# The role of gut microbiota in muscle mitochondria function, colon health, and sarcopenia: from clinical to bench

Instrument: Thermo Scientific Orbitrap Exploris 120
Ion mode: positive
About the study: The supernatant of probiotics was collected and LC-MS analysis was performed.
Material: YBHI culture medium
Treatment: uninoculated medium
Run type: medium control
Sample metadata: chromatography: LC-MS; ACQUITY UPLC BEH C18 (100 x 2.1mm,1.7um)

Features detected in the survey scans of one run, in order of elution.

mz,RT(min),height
536.2,0.28,2.6e6
610.2,0.28,2.3e6
680.5,0.28,2.2e6
628.2,0.28,2.0e6
702.2,0.28,1.8e6
776.2,0.28,1.4e6
554.2,0.28,1.3e6
736.5,0.28,1.2e6
162.1,0.28,1.2e6
684.2,0.28,1.2e6
850.2,0.28,1.1e6
371.1,0.28,1.0e6
704.2,0.28,9.6e5
630.2,0.28,7.8e5
242.0,0.28,7.0e5
924.3,0.28,5.7e5
925.3,0.28,5.3e5
556.2,0.28,4.3e5
998.3,0.28,3.5e5
355.1,0.28,3.0e5
663.5,0.29,3.7e6
708.5,0.29,2.6e6
758.2,0.29,4.9e5
759.2,0.29,4.1e5
463.2,0.29,3.8e5
445.1,0.29,3.6e5
361.2,0.29,2.7e5
391.3,0.29,2.4e5
832.2,0.29,2.3e5
352.3,0.30,3.2e6
244.2,0.30,2.6e6
421.3,0.30,2.4e6
336.3,0.30,2.4e6
376.3,0.30,2.1e6
339.3,0.30,1.8e6
209.2,0.30,1.6e6
208.1,0.30,1.2e6
431.4,0.30,1.1e6
252.2,0.30,9.7e5
566.5,0.30,9.6e5
266.2,0.30,8.7e5
485.3,0.30,8.6e5
198.2,0.30,8.1e5
249.2,0.30,6.8e5
308.2,0.30,6.2e5
408.3,0.30,6.2e5
250.2,0.30,6.0e5
310.3,0.30,5.6e5
530.3,0.30,5.1e5
503.3,0.30,4.3e5
256.2,0.30,3.7e5
254.2,0.30,3.7e5
368.3,0.30,3.4e5
375.3,0.30,2.7e5
398.2,0.30,2.5e5
397.3,0.30,2.5e5
322.2,0.30,2.2e5
296.3,0.31,3.1e6
221.2,0.31,2.8e6
179.1,0.31,1.7e6
159.1,0.31,1.6e6
233.2,0.31,1.6e6
298.3,0.31,1.5e6
280.3,0.31,1.4e6
279.2,0.31,1.4e6
294.2,0.31,1.2e6
219.1,0.31,1.1e6
277.2,0.31,1.0e6
291.2,0.31,9.0e5
172.1,0.31,8.3e5
238.2,0.31,7.8e5
297.1,0.31,6.4e5
326.3,0.31,5.5e5
236.2,0.31,5.3e5
150.1,0.31,5.0e5
164.1,0.31,5.0e5
278.2,0.31,4.8e5
293.2,0.31,4.6e5
135.1,0.31,4.6e5
611.5,0.31,4.5e5
324.3,0.31,4.0e5
101.1,0.31,3.9e5
366.2,0.31,3.7e5
314.1,0.31,3.3e5
424.3,0.31,3.3e5
482.4,0.31,2.9e5
87.1,0.31,2.8e5
318.2,0.31,2.7e5
650.5,0.31,2.4e5
157.1,0.32,8.6e5
161.1,0.32,8.2e5
224.2,0.32,6.6e5
492.5,0.32,6.5e5
214.2,0.32,6.0e5
268.2,0.32,5.1e5
488.3,0.32,5.0e5
263.2,0.32,4.7e5
243.1,0.32,4.4e5
382.2,0.32,3.2e5
526.4,0.32,3.1e5
123.1,0.33,3.6e6
167.1,0.33,3.3e6
274.3,0.33,3.0e6
237.2,0.33,2.7e6
356.3,0.33,2.6e6
124.1,0.33,2.2e6
180.1,0.33,2.0e6
265.1,0.33,1.9e6
384.3,0.33,1.8e6
309.2,0.33,1.8e6
189.1,0.33,1.7e6
241.1,0.33,1.6e6
199.1,0.33,1.6e6
321.2,0.33,1.5e6
311.2,0.33,1.5e6
392.3,0.33,1.5e6
174.1,0.33,1.2e6
442.3,0.33,1.1e6
203.1,0.33,1.1e6
335.2,0.33,1.0e6
551.2,0.33,1.0e6
217.1,0.33,1.0e6
295.2,0.33,9.7e5
255.1,0.33,9.6e5
367.3,0.33,9.2e5
147.1,0.33,9.2e5
201.1,0.33,9.2e5
281.2,0.33,9.1e5
319.2,0.33,8.8e5
320.2,0.33,8.8e5
390.2,0.33,8.7e5
230.2,0.33,8.2e5
215.1,0.33,7.9e5
316.2,0.33,7.3e5
333.2,0.33,7.3e5
216.1,0.33,7.2e5
231.1,0.33,7.0e5
370.3,0.33,6.9e5
273.2,0.33,6.9e5
292.2,0.33,6.8e5
187.1,0.33,6.6e5
299.2,0.33,6.2e5
426.2,0.33,6.2e5
186.1,0.33,5.7e5
190.1,0.33,5.4e5
259.1,0.33,4.9e5
200.2,0.33,4.6e5
349.2,0.33,4.6e5
133.1,0.33,4.5e5
404.3,0.33,4.2e5
286.1,0.33,4.1e5
412.2,0.33,4.1e5
257.2,0.33,4.1e5
389.2,0.33,4.0e5
529.3,0.33,4.0e5
343.2,0.33,3.9e5
117.1,0.33,3.7e5
304.2,0.33,3.6e5
331.2,0.33,3.3e5
267.2,0.33,3.1e5
453.2,0.33,3.1e5
204.1,0.33,3.0e5
348.2,0.33,3.0e5
269.2,0.33,2.9e5
400.3,0.33,2.9e5
253.2,0.33,2.8e5
178.1,0.33,2.8e5
325.2,0.33,2.8e5
386.3,0.33,2.8e5
260.1,0.33,2.8e5
302.1,0.33,2.7e5
494.4,0.33,2.7e5
327.2,0.33,2.6e5
248.1,0.33,2.6e5
206.1,0.33,2.5e5
290.1,0.33,2.5e5
372.2,0.33,2.4e5
571.4,0.33,2.3e5
229.1,0.34,1.7e6
287.2,0.34,1.6e6
223.2,0.34,1.3e6
182.1,0.34,8.7e5
177.1,0.34,7.9e5
414.2,0.34,6.4e5
378.2,0.34,5.3e5
285.1,0.34,4.7e5
452.2,0.34,4.0e5
487.3,0.34,3.1e5
232.1,0.34,3.0e5
475.3,0.34,2.8e5
410.2,0.34,2.3e5
430.2,0.35,6.5e5
300.2,0.35,6.1e5
108.0,0.35,4.8e5
350.1,0.35,3.5e5
307.1,0.35,2.7e5
306.1,0.35,2.6e5
242.2,0.37,1.5e6
144.0,0.41,1.1e6
180.1,0.42,1.2e6
